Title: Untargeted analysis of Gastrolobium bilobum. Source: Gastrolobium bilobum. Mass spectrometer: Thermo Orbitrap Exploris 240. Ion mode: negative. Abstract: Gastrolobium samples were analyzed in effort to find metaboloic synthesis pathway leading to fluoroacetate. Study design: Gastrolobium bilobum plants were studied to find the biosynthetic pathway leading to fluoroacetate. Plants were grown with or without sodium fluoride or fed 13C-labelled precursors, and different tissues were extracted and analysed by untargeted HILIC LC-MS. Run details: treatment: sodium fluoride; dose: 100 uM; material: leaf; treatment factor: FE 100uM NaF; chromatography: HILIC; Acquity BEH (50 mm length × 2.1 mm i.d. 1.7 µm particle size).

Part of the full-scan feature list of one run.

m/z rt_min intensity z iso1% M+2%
317.212 0.17 8.0e4 - - -
177.092 0.17 7.2e4 - - -
187.098 0.17 7.0e4 - - -
327.162 0.17 6.8e4 - - -
419.203 0.17 6.7e4 - - -
395.207 0.17 6.6e4 - - -
359.171 0.17 6.2e4 - - -
283.068 0.17 6.2e4 - - -
380.281 0.17 6.1e4 - - -
409.223 0.17 6.0e4 - - -
273.098 0.17 5.7e4 - - -
606.341 0.17 5.6e4 - - -
398.328 0.17 4.3e5 - - -
261.951 0.17 3.1e5 - - -
433.284 0.17 2.7e5 - - -
355.176 0.17 2.2e5 - - -
413.302 0.17 2.1e5 1 39 -
325.166 0.17 1.7e5 - - -
211.098 0.17 1.6e5 - - -
386.283 0.17 1.3e5 - - -
63.993 0.17 1.2e5 - - -
239.903 0.17 9.9e4 - - -
422.286 0.17 8.4e4 - - -
102.932 0.17 7.5e4 - - -
397.206 0.17 7.3e4 - - -
399.250 0.17 7.3e4 - - -
267.124 0.17 7.1e4 - - -
337.214 0.17 6.8e4 - - -
270.034 0.17 6.7e4 - - -
341.197 0.17 6.3e4 - - -
251.096 0.17 5.6e4 - - -
469.317 0.17 5.6e4 - - -
415.318 0.18 6.3e5 1 30 -
460.303 0.18 4.2e5 1 22 -
427.282 0.18 3.3e5 1 20 -
353.161 0.18 1.9e5 - - -
152.035 0.18 1.3e5 - - -
411.348 0.18 1.3e5 - - -
376.262 0.18 1.2e5 - - -
458.288 0.18 1.1e5 - - -
439.306 0.18 1.1e5 - - -
432.272 0.18 1.0e5 - - -
230.028 0.18 9.0e4 - - -
415.282 0.18 8.9e4 - - -
323.223 0.18 6.7e4 - - -
224.166 0.18 6.3e4 - - -
465.292 0.18 6.0e4 - - -
425.254 0.18 5.9e4 - - -
158.975 0.18 5.9e4 - - -
412.307 0.18 6.5e5 - - -
418.273 0.18 4.2e5 1 36 27
384.215 0.18 2.4e5 - - -
403.281 0.18 2.0e5 - - -
385.234 0.18 1.2e5 - - -
459.202 0.18 1.0e5 - - -
444.297 0.18 9.0e4 - - -
307.192 0.18 9.0e4 - - -
167.837 0.18 8.9e4 - - -
118.924 0.18 8.8e4 - - -
311.187 0.18 8.1e4 - - -
371.153 0.18 7.1e4 - - -
317.176 0.18 6.8e4 - - -
171.831 0.18 6.7e4 - - -
387.287 0.18 6.6e4 - - -
138.020 0.18 5.4e5 - - -
501.269 0.18 5.1e5 1 25 -
473.283 0.18 5.0e5 1 45 -
385.296 0.18 2.8e5 - - -
311.150 0.18 2.3e5 - - -
281.140 0.18 2.1e5 - - -
220.098 0.18 1.5e5 - - -
417.261 0.18 1.5e5 - - -
309.207 0.18 1.5e5 - - -
297.171 0.18 1.3e5 - - -
455.263 0.18 1.3e5 - - -
432.173 0.18 1.2e5 - - -
188.942 0.18 1.1e5 - - -
307.155 0.18 9.8e4 - - -
297.207 0.18 7.5e4 - - -
165.031 0.18 7.1e4 - - -
231.947 0.18 6.9e4 - - -
231.916 0.18 6.9e4 - - -
311.114 0.18 6.9e4 - - -
491.240 0.18 6.8e4 - - -
267.953 0.18 6.6e4 - - -
197.020 0.18 6.0e4 - - -
426.287 0.18 5.7e4 - - -
295.155 0.18 5.1e5 1 16 -
311.223 0.18 3.1e5 1 25 -
403.208 0.18 2.9e5 1 19 40
271.228 0.18 2.7e5 1 17 -
421.142 0.18 2.6e5 1 26 -
518.259 0.18 1.8e5 1 34 -
283.191 0.18 1.7e5 - - -
394.220 0.18 1.7e5 - - -
376.188 0.18 1.5e5 - - -
341.161 0.18 1.4e5 - - -
325.202 0.18 1.4e5 - - -
425.327 0.18 1.4e5 - - -
377.230 0.18 1.3e5 - - -
321.140 0.18 1.3e5 - - -
269.176 0.18 1.1e5 - - -
238.072 0.18 1.1e5 - - -
400.271 0.18 9.7e4 - - -
349.202 0.18 8.4e4 - - -
442.281 0.18 7.5e4 - - -
327.181 0.18 7.4e4 - - -
180.900 0.18 7.1e4 - - -
210.077 0.18 6.4e4 - - -
251.165 0.18 6.3e4 - - -
225.077 0.18 5.5e4 - - -
453.359 0.18 5.4e4 - - -
327.145 0.18 5.3e4 - - -
335.154 0.18 5.3e4 - - -
430.227 0.18 5.7e5 1 23 -
309.171 0.18 4.2e5 1 21 -
240.161 0.18 3.2e5 - - -
432.333 0.18 3.0e5 - - -
121.030 0.18 2.8e5 - - -
418.220 0.18 2.5e5 - - -
341.176 0.18 1.8e5 - - -
257.139 0.18 1.1e5 - - -
443.276 0.18 1.1e5 1 29 -
401.266 0.18 1.0e5 - - -
401.230 0.18 9.9e4 - - -
225.150 0.18 7.7e4 - - -
249.942 0.18 7.6e4 - - -
169.051 0.18 7.4e4 - - -
325.129 0.18 6.7e4 - - -
248.002 0.18 5.9e4 - - -
336.859 0.18 5.9e4 - - -
391.200 0.18 5.8e4 - - -
487.249 0.18 5.7e4 - - -
337.173 0.19 5.4e5 1 10 -
299.150 0.19 4.7e5 1 12 -
320.183 0.19 4.6e5 - - -
209.155 0.19 4.2e5 - - -
274.177 0.19 4.1e5 - - -
433.328 0.19 4.1e5 - - -
416.338 0.19 3.7e5 1 37 -
449.324 0.19 2.8e5 1 24 -
420.289 0.19 2.1e5 - - -
200.104 0.19 2.0e5 - - -
310.154 0.19 1.8e5 - - -
406.309 0.19 1.5e5 - - -
499.171 0.19 1.4e5 - - -
255.160 0.19 1.4e5 - - -
449.279 0.19 1.2e5 1 29 -
422.304 0.19 9.0e4 - - -
434.214 0.19 8.7e4 - - -
247.119 0.19 8.4e4 - - -
245.067 0.19 6.9e4 - - -
312.152 0.19 6.7e4 - - -
283.155 0.19 6.1e4 - - -
455.374 0.19 5.7e4 - - -
447.307 0.19 6.4e5 1 26 -
165.056 0.19 4.5e5 - - -
476.298 0.19 4.4e5 1 22 -
436.283 0.19 1.8e5 1 28 28
427.245 0.19 1.7e5 - - -
199.061 0.19 9.2e4 - - -
259.119 0.19 8.7e4 - - -
203.104 0.19 6.9e4 - - -
327.254 0.19 6.3e4 - - -
287.045 0.19 6.3e4 - - -
427.343 0.19 5.9e4 - - -
399.218 0.19 5.8e4 - - -
289.121 0.19 5.7e4 - - -
197.118 0.19 5.5e4 - - -
353.070 0.19 5.4e4 - - -
219.098 0.19 5.4e5 - - -
463.303 0.19 4.8e5 1 27 -
446.313 0.19 3.6e5 - - -
99.020 0.19 3.0e5 - - -
241.144 0.19 1.5e5 - - -
356.171 0.19 1.4e5 1 20 -
316.140 0.19 1.1e5 - - -
421.226 0.19 9.0e4 - - -
229.181 0.19 8.9e4 - - -
407.169 0.19 8.4e4 - - -
492.293 0.19 8.4e4 - - -
209.070 0.19 7.2e4 - - -
270.143 0.19 6.6e4 - - -
271.028 0.19 5.8e4 - - -
403.181 0.19 5.7e4 - - -
196.958 0.19 5.5e4 - - -
345.156 0.19 5.2e4 - - -
466.172 0.19 2.0e5 1 28 -
483.162 0.19 1.4e5 - - -
407.253 0.19 1.4e5 - - -
233.103 0.19 1.3e5 - - -
270.171 0.19 9.9e4 - - -
439.191 0.19 9.6e4 - - -
479.298 0.19 8.4e4 - - -
285.134 0.19 7.6e4 - - -
456.143 0.19 7.3e4 - - -
231.051 0.19 5.7e4 - - -
262.145 0.19 5.3e4 - - -
313.202 0.20 4.9e5 1 25 -
453.258 0.20 1.9e5 - - -
321.211 0.20 1.1e5 - - -
477.282 0.20 7.6e4 - - -
345.203 0.20 5.4e4 - - -
315.254 0.20 6.2e5 1 20 -
331.188 0.20 3.6e5 1 16 -
186.920 0.20 3.4e5 - - -
135.971 0.20 3.4e5 - - -
502.090 0.20 3.4e5 1 24 -
500.092 0.20 2.9e5 1 20 -
227.129 0.20 2.3e5 1 16 -
313.239 0.20 2.1e5 1 23 -
475.072 0.20 1.8e5 - - -
303.156 0.20 1.6e5 - - -
333.167 0.20 1.3e5 - - -
473.074 0.20 1.2e5 - - -
304.169 0.20 1.2e5 - - -
458.240 0.20 1.1e5 - - -
320.146 0.20 1.0e5 - - -
382.185 0.20 1.0e5 - - -
395.244 0.20 9.0e4 - - -
435.272 0.20 6.6e4 - - -
475.197 0.20 6.3e4 - - -
302.197 0.20 6.0e4 - - -
209.118 0.20 5.8e4 - - -
249.150 0.20 5.6e5 1 16 -
183.005 0.20 3.0e5 - - -
495.257 0.20 2.1e5 1 28 35
378.250 0.20 2.0e5 - - -
195.066 0.20 1.1e5 - - -
299.223 0.20 9.7e4 - - -
527.267 0.20 8.2e4 - - -
439.153 0.20 7.7e4 - - -
319.188 0.20 6.4e4 - - -
216.099 0.20 3.5e5 - - -
279.094 0.20 3.2e5 - - -
51.031 0.20 1.5e5 - - -
153.019 0.20 1.4e5 - - -
207.078 0.20 1.2e5 - - -
420.236 0.20 1.0e5 - - -
239.056 0.20 9.9e4 - - -
215.165 0.20 7.5e4 - - -
270.073 0.20 7.0e4 - - -
208.995 0.20 5.8e4 - - -
330.092 0.20 5.5e4 - - -
314.013 0.21 6.4e5 1 13 -
173.009 0.21 4.6e5 - - -
235.997 0.21 3.8e5 - - -
225.113 0.21 3.3e5 1 18 -
200.020 0.21 2.7e5 - - -
117.019 0.21 2.2e5 - - -
279.163 0.21 1.4e5 - - -
393.197 0.21 1.2e5 - - -
237.994 0.21 1.1e5 - - -
72.993 0.21 9.8e4 - - -
312.124 0.21 5.3e4 - - -
299.186 0.21 3.0e5 1 16 -
57.976 0.21 2.8e5 - - -
259.003 0.21 2.5e5 - - -
254.176 0.21 2.0e5 1 17 -
285.207 0.21 1.6e5 1 19 -
155.874 0.21 1.2e5 - - -
332.022 0.21 1.1e5 - - -
271.119 0.21 9.6e4 - - -
157.872 0.21 8.8e4 - - -
178.880 0.21 7.5e4 - - -
388.161 0.21 5.9e4 - - -
345.132 0.21 5.8e4 - - -
621.346 0.21 5.3e4 - - -
225.017 0.21 3.1e5 - - -
158.925 0.21 2.2e5 - - -
213.113 0.21 1.4e5 - - -
259.192 0.21 7.7e4 - - -
250.006 0.21 1.8e5 - - -
455.259 0.21 1.5e5 1 19 -
134.895 0.21 1.4e5 - - -
409.253 0.21 1.2e5 - - -
194.979 0.21 1.0e5 - - -
252.003 0.21 7.5e4 - - -
465.319 0.21 5.8e4 - - -
285.244 0.22 3.2e5 1 17 -
472.249 0.22 3.0e5 1 31 -
271.192 0.22 2.6e5 1 23 -
151.040 0.22 6.2e4 - - -
223.098 0.22 5.6e4 - - -
329.234 0.22 4.9e5 1 14 -
173.926 0.22 2.8e5 - - -
267.160 0.22 2.2e5 - - -
270.208 0.22 1.6e5 - - -
308.121 0.22 1.4e5 - - -
207.919 0.22 1.2e5 - - -
287.223 0.22 9.1e4 - - -
343.213 0.22 8.8e4 - - -
254.140 0.22 7.8e4 - - -
390.213 0.22 6.6e4 - - -
165.023 0.22 5.2e4 - - -
271.228 0.22 2.0e5 1 19 -
199.098 0.22 1.7e5 - - -
201.150 0.22 1.5e5 - - -
159.066 0.22 9.3e4 - - -
353.200 0.22 5.3e4 - - -
146.966 0.22 5.6e5 - - -
257.176 0.22 4.3e5 1 22 -
171.103 0.22 2.5e5 - - -
366.200 0.22 2.1e5 - - -
349.209 0.22 2.0e5 - - -
115.015 0.22 1.9e5 - - -
327.218 0.22 1.8e5 - - -
256.192 0.22 1.3e5 - - -
141.092 0.22 1.1e5 - - -
474.235 0.22 9.9e4 - - -
404.193 0.22 9.5e4 1 30 -
257.212 0.22 9.5e4 - - -
171.832 0.22 7.6e4 - - -
351.214 0.22 5.4e4 - - -
274.093 0.23 4.1e5 - - -
257.103 0.23 3.0e5 - - -
325.091 0.23 2.1e5 - - -
362.172 0.23 1.3e5 1 35 -
169.834 0.23 1.2e5 - - -
167.837 0.23 9.9e4 - - -
306.156 0.23 9.8e4 - - -
306.120 0.23 8.4e4 - - -
153.869 0.23 6.8e4 - - -
213.880 0.23 6.5e4 - - -
261.025 0.23 5.6e4 - - -
253.145 0.23 2.8e5 - - -
385.114 0.23 2.7e5 - - -
256.155 0.23 2.7e5 - - -
265.142 0.23 2.2e5 - - -
297.134 0.23 1.7e5 - - -
282.171 0.23 7.9e4 - - -
155.866 0.23 5.6e4 - - -
395.098 0.23 3.1e5 - - -
417.177 0.23 1.3e5 - - -
231.992 0.23 1.2e5 - - -
251.127 0.23 8.3e4 - - -
430.172 0.23 6.8e4 - - -
345.119 0.23 6.5e4 - - -
417.212 0.23 5.7e4 - - -
383.003 0.23 2.6e5 - - -
272.934 0.23 2.2e5 - - -
99.009 0.23 2.1e5 - - -
427.161 0.23 1.5e5 - - -
359.099 0.23 1.5e5 - - -
403.161 0.23 1.3e5 - - -
222.025 0.23 1.3e5 - - -
310.163 0.23 1.2e5 - - -
301.937 0.23 8.8e4 - - -
306.135 0.23 6.9e4 - - -
213.015 0.23 5.7e4 - - -
237.002 0.23 5.6e4 - - -
361.150 0.23 5.2e4 - - -
336.999 0.24 6.5e5 1 16 -
277.145 0.24 3.3e5 - - -
305.172 0.24 2.5e5 1 14 -
416.192 0.24 2.0e5 - - -
342.101 0.24 1.6e5 - - -
318.939 0.24 1.5e5 - - -
263.041 0.24 1.4e5 - - -
303.160 0.24 1.4e5 - - -
85.029 0.24 1.1e5 - - -
111.009 0.24 1.1e5 - - -
371.099 0.24 1.1e5 - - -
278.153 0.24 1.1e5 - - -
167.002 0.24 9.9e4 - - -
159.103 0.24 9.3e4 - - -
536.986 0.24 7.8e4 - - -
477.177 0.24 7.3e4 - - -
212.056 0.24 7.2e4 - - -
136.892 0.24 7.1e4 - - -
333.119 0.24 6.8e4 - - -
220.055 0.24 6.1e4 - - -
162.020 0.24 5.9e4 - - -
319.008 0.24 5.9e4 - - -
291.036 0.24 5.7e4 - - -
162.903 0.24 3.0e5 - - -
164.900 0.24 2.3e5 - - -
272.187 0.24 1.3e5 - - -
336.920 0.24 1.0e5 - - -
389.145 0.24 8.6e4 - - -
513.216 0.24 8.2e4 - - -
296.163 0.24 8.1e4 - - -
196.025 0.24 7.2e4 - - -
237.111 0.24 6.7e4 - - -
353.216 0.24 6.3e4 - - -
163.986 0.24 5.7e4 - - -
254.176 0.24 2.5e5 - - -
323.183 0.24 1.8e5 - - -
345.083 0.24 1.5e5 - - -
194.856 0.24 5.7e4 - - -
227.093 0.24 6.3e5 1 11 -
224.804 0.24 3.6e5 - - -
226.801 0.24 2.0e5 - - -
503.250 0.24 8.6e4 - - -
499.201 0.24 8.6e4 - - -
206.852 0.24 8.2e4 - - -
485.185 0.24 7.2e4 - - -
254.046 0.24 5.5e4 - - -
329.233 0.25 4.5e5 1 17 -
241.106 0.25 2.8e5 - - -
